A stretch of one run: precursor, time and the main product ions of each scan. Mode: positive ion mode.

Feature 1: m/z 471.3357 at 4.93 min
89.0600 (43), 133.0876 (34), 171.1390 (999), 172.1428 (103), 303.2183 (10), 453.3073 (143), 454.3080 (43), 471.3353 (41)

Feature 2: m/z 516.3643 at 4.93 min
89.0603 (34), 127.1111 (12), 133.0863 (46), 171.1390 (999), 172.1423 (123), 177.1109 (15), 497.3320 (173), 498.3363 (41), 514.3600 (215), 516.3658 (16)

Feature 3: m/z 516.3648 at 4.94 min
89.0604 (41), 133.0860 (38), 171.1389 (999), 172.1427 (113), 177.1128 (26), 303.2169 (20), 497.3321 (224), 498.3383 (69), 514.3593 (333), 516.3656 (16)

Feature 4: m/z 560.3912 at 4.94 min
89.0605 (67), 133.0868 (55), 171.1389 (999), 172.1420 (123), 177.1121 (26), 541.3593 (171), 542.3638 (51), 543.3697 (15), 558.3851 (373), 560.3932 (18)

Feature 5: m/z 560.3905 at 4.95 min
89.0603 (45), 133.0872 (54), 171.1388 (999), 172.1427 (105), 221.1390 (19), 303.2163 (18), 541.3578 (257), 542.3622 (77), 558.3861 (558), 560.3911 (36)

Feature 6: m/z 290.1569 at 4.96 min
153.9787 (147), 171.1443 (106), 174.0777 (197), 196.0856 (186), 207.0548 (318), 251.0832 (127), 272.2040 (133), 277.0971 (189), 288.2927 (127), 290.1558 (999)

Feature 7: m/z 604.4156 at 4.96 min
89.0605 (62), 133.0858 (58), 171.1391 (999), 172.1428 (91), 177.1114 (23), 215.1637 (14), 585.3838 (153), 586.3862 (48), 602.4110 (484), 604.4172 (33)

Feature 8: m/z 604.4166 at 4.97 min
89.0608 (55), 133.0872 (52), 171.1389 (999), 172.1423 (133), 177.1103 (17), 303.2144 (15), 585.3853 (153), 586.3895 (48), 602.4110 (559), 604.4172 (38)

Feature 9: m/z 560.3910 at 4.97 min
89.0604 (62), 133.0880 (40), 171.1391 (999), 172.1418 (103), 173.1486 (12), 177.1112 (25), 541.3586 (218), 542.3599 (47), 558.3853 (395), 560.3963 (29)

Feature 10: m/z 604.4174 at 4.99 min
89.0600 (46), 133.0858 (59), 171.1387 (999), 172.1418 (81), 173.1453 (12), 177.1103 (33), 585.3853 (120), 586.3880 (54), 602.4120 (544), 604.4212 (46)

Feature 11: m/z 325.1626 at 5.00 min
81.0717 (88), 123.1196 (115), 159.0389 (46), 183.1090 (51), 183.1361 (48), 265.1447 (123), 285.2741 (46), 292.1670 (48), 323.1843 (297), 325.1640 (999)

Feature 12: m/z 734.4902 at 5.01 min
89.0607 (80), 133.0859 (83), 171.1390 (964), 172.1409 (101), 177.1138 (37), 303.2119 (17), 717.4618 (70), 718.4668 (44), 719.4651 (15), 734.4904 (999)

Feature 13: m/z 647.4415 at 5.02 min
89.0600 (81), 133.0858 (75), 171.1392 (999), 172.1415 (108), 173.1436 (33), 177.1137 (29), 215.1648 (25), 629.4094 (160), 630.4189 (48), 647.4396 (267)

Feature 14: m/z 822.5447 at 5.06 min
89.0614 (106), 133.0869 (162), 148.9253 (59), 171.1371 (999), 172.1419 (140), 233.1352 (60), 358.7629 (70), 517.2142 (100), 805.5168 (133), 822.5467 (844)

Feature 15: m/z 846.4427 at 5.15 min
119.0860 (794), 135.0814 (234), 147.0648 (57), 281.1385 (136), 415.2112 (829), 416.2157 (255), 432.2395 (239), 433.2406 (83), 437.1936 (999), 438.1944 (97)

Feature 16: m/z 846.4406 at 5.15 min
119.0863 (515), 120.0893 (55), 135.0813 (244), 281.1368 (119), 415.2115 (999), 416.2164 (306), 432.2399 (355), 433.2419 (111), 437.1946 (767), 438.1976 (94)

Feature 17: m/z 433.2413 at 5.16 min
107.0870 (61), 119.0860 (999), 120.0903 (97), 129.0569 (64), 135.0812 (434), 136.0837 (53), 281.1385 (132), 282.1418 (35), 415.2117 (316), 416.2180 (121)

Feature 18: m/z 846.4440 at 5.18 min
119.0861 (608), 120.0895 (37), 135.0817 (164), 281.1385 (117), 415.2125 (999), 416.2148 (290), 432.2403 (348), 433.2438 (115), 437.1944 (793), 438.1994 (66)

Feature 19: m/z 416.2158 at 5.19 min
85.0290 (11), 91.0551 (17), 107.0866 (15), 119.0861 (999), 120.0891 (103), 129.0546 (21), 135.0803 (127), 136.0853 (11), 281.1394 (16), 416.2159 (52)

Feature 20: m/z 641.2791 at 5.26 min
159.1189 (121), 177.1072 (108), 199.1477 (224), 319.6853 (101), 519.2549 (123), 521.2382 (128), 579.2676 (113), 582.2657 (116), 639.2968 (175), 641.2822 (999)

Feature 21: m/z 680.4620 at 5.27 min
89.0603 (63), 137.0971 (44), 335.1656 (124), 337.1772 (46), 343.1346 (54), 353.1776 (52), 369.1481 (53), 590.9726 (52), 678.4230 (66), 680.4667 (999)

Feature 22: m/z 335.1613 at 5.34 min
149.1263 (50), 195.1228 (43), 197.1870 (53), 219.0879 (38), 228.8921 (38), 295.0588 (43), 295.0866 (52), 311.0667 (38), 315.1854 (36), 335.1614 (999)

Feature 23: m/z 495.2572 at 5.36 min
133.0999 (183), 175.1463 (259), 296.1948 (132), 375.2128 (211), 415.2270 (208), 419.1766 (148), 437.2254 (135), 438.2111 (173), 448.3591 (135), 495.2597 (999)

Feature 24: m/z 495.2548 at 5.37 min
105.0725 (161), 119.0858 (184), 175.1506 (135), 177.1529 (132), 416.2304 (142), 423.1719 (172), 435.2361 (189), 457.3181 (137), 493.2453 (208), 495.2616 (999)

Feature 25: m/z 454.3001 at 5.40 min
171.1362 (999), 172.1449 (226), 205.1058 (120), 208.0386 (103), 295.2063 (116), 406.1616 (149), 409.2775 (162), 423.1648 (298), 430.2060 (136), 454.3041 (643)

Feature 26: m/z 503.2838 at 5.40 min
101.0611 (85), 147.1171 (109), 165.1568 (80), 225.0636 (88), 247.1714 (125), 401.0103 (90), 427.2346 (107), 445.1098 (95), 473.3093 (80), 503.2851 (999)

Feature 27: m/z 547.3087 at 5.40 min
171.1374 (126), 175.1151 (94), 213.1545 (82), 290.9991 (99), 328.9938 (80), 425.3020 (82), 472.2467 (103), 540.7236 (112), 544.3506 (128), 547.3068 (999)

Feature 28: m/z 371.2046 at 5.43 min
97.0672 (55), 121.0154 (42), 131.0850 (45), 215.0832 (55), 267.2055 (58), 280.2673 (50), 295.1582 (60), 337.2087 (50), 338.6794 (50), 371.2052 (999)

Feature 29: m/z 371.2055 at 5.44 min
120.9785 (125), 159.1178 (83), 202.1068 (90), 209.1553 (99), 247.9356 (90), 264.2307 (86), 287.1764 (109), 311.1960 (93), 369.1359 (150), 371.2085 (999)

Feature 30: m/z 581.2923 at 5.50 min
117.0687 (331), 145.1000 (291), 201.1626 (242), 202.1675 (236), 441.2482 (282), 461.2521 (259), 501.2710 (386), 523.2516 (435), 579.2755 (230), 581.2982 (999)

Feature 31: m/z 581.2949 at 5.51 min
131.0883 (139), 159.1187 (146), 201.1670 (272), 261.1818 (164), 343.1903 (190), 501.2713 (234), 523.2440 (205), 541.3014 (154), 579.2440 (144), 581.2875 (999)

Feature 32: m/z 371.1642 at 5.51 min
83.0847 (100), 119.0874 (169), 181.0135 (107), 219.1079 (131), 293.2131 (121), 312.1505 (114), 314.9558 (104), 328.1980 (145), 335.2588 (100), 371.1602 (999)

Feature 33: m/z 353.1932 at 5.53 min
95.0847 (99), 129.0763 (133), 135.1155 (88), 151.1487 (88), 177.0235 (116), 209.0459 (146), 277.0209 (105), 300.1224 (109), 331.1938 (197), 353.1902 (999)

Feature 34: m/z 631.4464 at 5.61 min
89.0602 (49), 133.0870 (67), 177.1134 (36), 199.1703 (999), 200.1732 (130), 331.2458 (12), 613.4164 (161), 614.4198 (48), 615.4271 (16), 631.4476 (237)

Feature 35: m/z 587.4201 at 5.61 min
89.0604 (46), 133.0869 (46), 177.1107 (19), 199.1701 (999), 200.1737 (132), 221.1392 (11), 569.3895 (146), 570.3947 (30), 587.4182 (102)

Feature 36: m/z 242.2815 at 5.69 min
85.1049 (999), 99.1151 (430), 123.1153 (396), 124.8878 (362), 202.1859 (500), 208.0484 (430), 211.8679 (500), 221.0092 (672)

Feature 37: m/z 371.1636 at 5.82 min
84.0799 (75), 97.1028 (94), 136.1248 (113), 137.0398 (101), 185.0257 (75), 247.2009 (82), 266.9269 (113), 334.2401 (72), 338.9931 (75), 371.1651 (999)

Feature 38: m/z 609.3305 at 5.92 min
229.1953 (397), 409.2627 (187), 431.2354 (265), 469.2659 (230), 529.3166 (187), 551.2899 (235), 606.3891 (465), 607.2941 (190), 607.3800 (177), 609.3231 (999)

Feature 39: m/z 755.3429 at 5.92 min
143.0864 (144), 174.1403 (167), 253.1950 (279), 635.3050 (144), 636.3090 (150), 693.3647 (173), 695.3439 (320), 697.3510 (170), 753.3610 (576), 755.3477 (999)

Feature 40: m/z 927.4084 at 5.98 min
282.8969 (133), 598.3765 (137), 629.9889 (159), 697.1649 (166), 747.3766 (144), 867.4195 (162), 922.9328 (220), 922.9977 (159), 924.4510 (162), 925.4421 (999)

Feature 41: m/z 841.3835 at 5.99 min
87.0473 (120), 279.2096 (85), 721.3358 (105), 779.4070 (178), 781.3547 (318), 782.3567 (185), 837.3938 (91), 839.4030 (253), 839.4452 (287), 841.3886 (999)

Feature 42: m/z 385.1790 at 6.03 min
84.0800 (72), 133.1018 (125), 149.1394 (95), 219.1313 (75), 224.1199 (81), 239.0486 (110), 325.2328 (75), 337.2080 (131), 383.4462 (92), 385.1754 (999)

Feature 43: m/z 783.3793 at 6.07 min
133.0850 (197), 147.1168 (141), 199.1681 (138), 481.2832 (144), 663.3234 (147), 723.3847 (395), 780.5090 (161), 781.3958 (930), 781.4757 (224), 783.3716 (999)

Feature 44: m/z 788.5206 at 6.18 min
87.0453 (62), 89.0601 (283), 133.0869 (394), 177.1130 (96), 227.2011 (999), 228.2066 (79), 247.2051 (116), 291.2307 (103), 780.0060 (60), 788.5204 (574)

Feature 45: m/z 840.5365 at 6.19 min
89.0620 (24), 227.2025 (98), 228.2056 (67), 229.2054 (25), 639.3555 (23), 836.5842 (54), 837.5056 (53), 837.5878 (27), 838.0096 (45), 840.5358 (999)

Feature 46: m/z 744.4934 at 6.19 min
89.0605 (103), 133.0869 (100), 177.1123 (66), 227.2014 (999), 228.2050 (143), 247.2074 (33), 729.5001 (36), 730.5060 (25), 736.4765 (23), 744.4946 (96)

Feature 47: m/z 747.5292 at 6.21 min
89.0606 (71), 133.0867 (84), 177.1125 (33), 227.2017 (999), 228.2051 (145), 729.4996 (52), 730.5009 (23), 744.4954 (25), 744.9950 (22), 747.5302 (177)

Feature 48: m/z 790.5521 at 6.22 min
89.0610 (77), 133.0870 (93), 177.1129 (27), 227.2015 (999), 228.2049 (144), 773.5295 (35), 774.5302 (19), 788.5168 (23), 789.0231 (26), 790.5524 (429)

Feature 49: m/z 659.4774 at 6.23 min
89.0606 (49), 133.0866 (71), 177.1127 (30), 227.2016 (999), 228.2054 (146), 229.2081 (16), 641.4478 (153), 642.4517 (52), 643.4521 (11), 659.4779 (248)

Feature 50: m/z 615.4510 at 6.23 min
89.0601 (42), 133.0863 (50), 177.1126 (16), 227.2015 (999), 228.2047 (130), 229.2075 (11), 597.4213 (108), 598.4238 (41), 615.4509 (125)

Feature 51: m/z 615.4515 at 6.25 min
89.0605 (46), 133.0868 (55), 177.1128 (24), 227.2016 (999), 228.2052 (143), 229.2083 (13), 597.4217 (180), 598.4246 (63), 599.4281 (10), 615.4515 (210)

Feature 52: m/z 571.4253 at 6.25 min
89.0605 (39), 133.0870 (40), 177.1137 (15), 227.2018 (999), 228.2052 (142), 229.2077 (15), 553.3964 (126), 554.3992 (41), 555.4017 (11), 571.4254 (82)

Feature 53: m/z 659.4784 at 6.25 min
89.0602 (60), 133.0870 (63), 177.1131 (22), 227.2016 (999), 228.2054 (147), 229.2082 (15), 641.4472 (104), 642.4518 (37), 659.4771 (162)

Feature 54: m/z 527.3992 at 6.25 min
89.0600 (29), 133.0863 (27), 227.2014 (999), 228.2050 (134), 229.2061 (12), 509.3699 (148), 510.3730 (38), 527.3983 (44)

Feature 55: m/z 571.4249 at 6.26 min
89.0605 (39), 133.0867 (45), 177.1118 (20), 227.2016 (999), 228.2053 (143), 229.2087 (15), 553.3955 (196), 554.3990 (61), 555.4011 (13), 571.4255 (118)

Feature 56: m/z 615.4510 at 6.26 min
89.0605 (45), 133.0870 (43), 177.1127 (23), 227.2016 (999), 228.2052 (157), 229.2074 (12), 597.4217 (106), 598.4244 (41), 615.4521 (113)

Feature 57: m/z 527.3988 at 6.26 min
89.0604 (31), 133.0865 (30), 177.1128 (14), 227.2017 (999), 228.2050 (155), 229.2080 (15), 509.3690 (155), 510.3727 (42), 527.3978 (51)

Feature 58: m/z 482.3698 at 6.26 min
133.0860 (16), 177.1123 (14), 227.2016 (999), 228.2050 (160), 229.2089 (12), 465.3429 (157), 466.3484 (36), 482.3701 (76)

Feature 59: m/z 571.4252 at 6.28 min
89.0601 (33), 133.0871 (36), 177.1134 (18), 227.2016 (999), 228.2048 (140), 229.2080 (14), 553.3953 (148), 554.3978 (44), 571.4250 (96)

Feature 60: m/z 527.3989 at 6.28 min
89.0603 (24), 133.0860 (32), 177.1132 (14), 227.2014 (999), 228.2048 (140), 229.2073 (14), 509.3682 (143), 510.3717 (40), 527.3975 (50)

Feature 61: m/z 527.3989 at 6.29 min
89.0603 (32), 133.0867 (40), 227.2016 (999), 228.2051 (151), 229.2088 (13), 359.2793 (13), 509.3690 (151), 510.3716 (40), 527.3993 (53)

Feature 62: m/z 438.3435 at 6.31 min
89.0619 (17), 133.0866 (12), 227.2018 (999), 228.2065 (123), 229.2099 (20), 421.3175 (126), 422.3217 (29), 438.3422 (31)

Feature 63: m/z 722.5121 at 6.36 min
89.0605 (349), 121.0661 (95), 133.0868 (345), 247.2036 (196), 291.2309 (173), 665.3513 (280), 705.4657 (152), 719.4894 (126), 720.4249 (96), 722.5041 (999)

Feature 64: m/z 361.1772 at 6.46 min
179.1839 (73), 261.0534 (61), 277.2101 (46), 288.2571 (78), 293.1889 (66), 359.1964 (49), 361.1782 (999)

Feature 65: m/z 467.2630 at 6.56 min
79.9501 (86), 89.0629 (107), 121.1038 (78), 135.1167 (94), 205.1996 (211), 251.8010 (117), 347.2235 (86), 407.2448 (181), 465.2746 (169), 467.2586 (999)

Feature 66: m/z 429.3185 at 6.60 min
129.1036 (42), 132.1005 (102), 133.0887 (94), 145.0487 (49), 165.0902 (75), 177.0890 (49), 261.1854 (45), 324.3328 (87), 427.3197 (49), 429.3189 (999)

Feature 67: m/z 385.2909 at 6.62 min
119.0851 (38), 147.1186 (38), 167.1470 (38), 167.1717 (47), 206.2028 (50), 265.1961 (62), 362.2249 (35), 366.3025 (41), 383.2435 (58), 385.2953 (999)

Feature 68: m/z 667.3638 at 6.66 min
89.0611 (170), 227.2022 (413), 325.2734 (246), 487.2946 (98), 527.2982 (100), 547.3273 (114), 607.3525 (193), 659.8266 (100), 665.3919 (227), 667.3671 (999)

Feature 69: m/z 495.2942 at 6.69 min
147.1212 (77), 177.0613 (69), 227.2003 (106), 309.2623 (76), 375.2466 (123), 433.2923 (104), 435.2591 (109), 436.2801 (77), 493.3065 (116), 495.2963 (999)

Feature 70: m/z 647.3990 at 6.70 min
144.1392 (60), 225.2776 (69), 227.1999 (146), 228.2077 (71), 459.2850 (53), 601.3984 (54), 644.4141 (84), 645.4028 (107), 645.8718 (63), 647.3976 (999)

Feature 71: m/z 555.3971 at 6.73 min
89.0611 (49), 133.0865 (50), 227.2021 (999), 228.2050 (136), 255.2315 (120), 509.3718 (43), 519.4051 (49), 544.8524 (31), 553.2957 (86), 555.3926 (187)

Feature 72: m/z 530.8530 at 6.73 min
133.0840 (174), 134.0894 (72), 254.1434 (87), 254.2202 (61), 255.2322 (999), 256.2328 (138), 406.9070 (59), 522.3460 (150), 528.8423 (57), 529.2999 (620)

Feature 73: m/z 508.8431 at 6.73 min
89.0619 (87), 133.0830 (91), 177.1121 (68), 227.2036 (396), 255.2334 (999), 256.2390 (106), 265.1614 (78), 393.2574 (62), 506.3312 (79), 507.3061 (163)

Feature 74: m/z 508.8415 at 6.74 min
89.0615 (87), 95.0855 (48), 133.0851 (136), 227.2013 (817), 228.2063 (71), 255.2322 (999), 256.2400 (232), 500.3203 (100), 506.3397 (64), 507.2970 (106)

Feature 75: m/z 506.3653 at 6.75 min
133.0840 (43), 177.1216 (39), 196.8721 (37), 211.2069 (40), 227.2026 (431), 228.2048 (82), 255.2330 (999), 256.2389 (79), 257.2434 (53), 356.7742 (41)

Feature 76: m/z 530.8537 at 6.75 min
87.0465 (67), 89.0618 (101), 149.1362 (69), 169.0784 (72), 255.2346 (999), 256.2325 (287), 408.3056 (76), 457.2738 (106), 522.3413 (78), 529.2999 (703)

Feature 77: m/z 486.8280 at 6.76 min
89.0590 (69), 133.0878 (107), 177.1131 (74), 211.2092 (104), 255.2326 (999), 256.2343 (184), 257.2391 (64), 413.2532 (39), 478.8090 (52), 485.2758 (184)

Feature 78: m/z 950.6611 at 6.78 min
87.0451 (29), 89.0605 (141), 133.0903 (36), 177.1123 (38), 255.2333 (999), 256.2370 (156), 835.5100 (23), 934.6155 (27), 947.6130 (29), 950.6599 (362)

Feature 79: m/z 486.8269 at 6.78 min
89.0613 (129), 130.0574 (36), 177.1104 (51), 255.2319 (999), 256.2347 (196), 283.1711 (38), 413.3105 (47), 478.3032 (38), 485.2726 (124), 485.3113 (72)

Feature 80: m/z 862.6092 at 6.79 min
89.0594 (81), 133.0872 (92), 177.1124 (44), 255.2332 (999), 256.2380 (157), 299.2624 (17), 845.5832 (48), 846.5984 (23), 859.5049 (15), 862.6092 (924)

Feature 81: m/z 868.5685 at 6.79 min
255.2326 (79), 256.2374 (86), 257.2380 (25), 509.3162 (13), 639.3574 (24), 847.6014 (12), 864.6139 (65), 865.6269 (33), 866.0994 (13), 868.5698 (999)

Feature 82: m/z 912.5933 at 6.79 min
89.0615 (30), 255.2336 (118), 256.2366 (81), 257.2353 (33), 683.3807 (40), 908.6371 (119), 909.4498 (64), 909.6365 (42), 910.4557 (34), 912.5958 (999)

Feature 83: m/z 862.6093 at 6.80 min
89.0600 (58), 133.0856 (109), 177.1131 (53), 255.2332 (999), 256.2355 (194), 257.2385 (21), 299.2600 (18), 387.3180 (15), 845.5824 (27), 862.6099 (457)

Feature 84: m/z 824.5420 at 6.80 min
133.0855 (14), 255.2325 (69), 256.2352 (55), 257.2448 (21), 595.3282 (32), 820.5922 (44), 821.5898 (18), 824.5414 (999)

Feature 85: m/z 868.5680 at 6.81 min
133.0901 (19), 199.1729 (12), 255.2326 (81), 256.2359 (57), 257.2374 (15), 864.6193 (58), 865.4600 (14), 865.6210 (13), 868.5672 (999)

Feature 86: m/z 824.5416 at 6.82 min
133.0881 (14), 255.2330 (63), 256.2377 (40), 257.2420 (23), 595.3207 (16), 820.5919 (40), 821.5874 (14), 824.5428 (999)

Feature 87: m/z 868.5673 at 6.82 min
131.0719 (16), 133.0828 (18), 255.2350 (64), 256.2398 (65), 257.2369 (24), 864.6089 (35), 865.4783 (18), 865.5569 (20), 865.6385 (28), 868.5698 (999)

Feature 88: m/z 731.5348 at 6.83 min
89.0608 (46), 133.0873 (68), 177.1132 (26), 255.2334 (999), 256.2364 (167), 257.2369 (22), 299.2620 (13), 713.5051 (57), 714.5096 (19), 731.5348 (155)

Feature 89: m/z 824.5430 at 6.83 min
87.0437 (14), 255.2358 (70), 256.2355 (56), 595.3307 (36), 820.5937 (38), 821.4937 (17), 821.5943 (29), 824.5432 (999)

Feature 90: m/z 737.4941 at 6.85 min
735.4870 (999), 737.4930 (103)

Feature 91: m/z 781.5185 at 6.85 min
779.5131 (999), 781.5197 (110)

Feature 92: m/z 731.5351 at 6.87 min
89.0603 (56), 133.0873 (70), 177.1126 (23), 255.2327 (999), 256.2363 (186), 257.2402 (17), 507.2830 (12), 713.5078 (61), 714.5045 (23), 731.5356 (162)

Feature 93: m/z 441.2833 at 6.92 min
135.1204 (16), 166.0919 (20), 187.0612 (15), 227.1971 (15), 231.0870 (29), 239.1137 (16), 239.1526 (14), 313.2032 (15), 421.3480 (20), 441.2827 (999)

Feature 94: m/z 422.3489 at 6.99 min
89.0633 (15), 133.0882 (14), 200.0843 (16), 227.1985 (43), 255.2332 (999), 256.2364 (155), 257.2408 (14), 405.3239 (131), 406.3058 (20), 406.3362 (15)

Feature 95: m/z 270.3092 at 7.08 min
83.0857 (710), 85.1032 (710), 121.1043 (657), 147.0762 (736), 205.1425 (736), 206.2237 (999), 229.2085 (657), 251.2030 (815), 251.2389 (657), 268.2642 (710)

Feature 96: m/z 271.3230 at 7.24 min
136.0741 (999), 228.2309 (574)

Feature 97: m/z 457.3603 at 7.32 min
126.0823 (727), 186.1168 (727), 198.9708 (757), 225.1841 (757), 263.2855 (636), 276.1116 (545), 283.2600 (757), 283.2803 (999), 366.1749 (606), 385.1443 (697)

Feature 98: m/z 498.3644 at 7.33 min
133.0864 (130), 144.0788 (42), 239.2366 (128), 283.2645 (999), 284.2657 (92), 285.2733 (33), 298.1671 (37), 373.2133 (40), 479.3935 (33), 492.8262 (39)

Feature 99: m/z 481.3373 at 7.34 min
89.0599 (241), 126.0953 (54), 133.0849 (231), 177.1070 (103), 225.0437 (54), 283.2666 (999), 284.2654 (199), 384.2552 (54), 478.3046 (57), 479.3446 (77)

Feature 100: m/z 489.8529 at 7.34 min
83.0865 (183), 89.0609 (215), 133.0849 (138), 173.0793 (144), 252.8817 (114), 283.2634 (999), 284.2669 (324), 373.2150 (135), 401.2153 (117), 488.3020 (162)

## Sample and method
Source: Homo sapiens
MS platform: maXis impact HD
Preparation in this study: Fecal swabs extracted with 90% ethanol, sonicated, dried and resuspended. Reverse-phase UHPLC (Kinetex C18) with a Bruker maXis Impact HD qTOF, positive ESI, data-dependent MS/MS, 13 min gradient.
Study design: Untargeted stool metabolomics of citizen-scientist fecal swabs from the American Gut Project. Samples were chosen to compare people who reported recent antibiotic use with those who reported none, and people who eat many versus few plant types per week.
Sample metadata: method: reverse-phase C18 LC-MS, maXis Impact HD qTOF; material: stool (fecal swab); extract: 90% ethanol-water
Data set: American Gut Phase 1 - Metabolomics
Tags: human, stool, fecal, metabolome
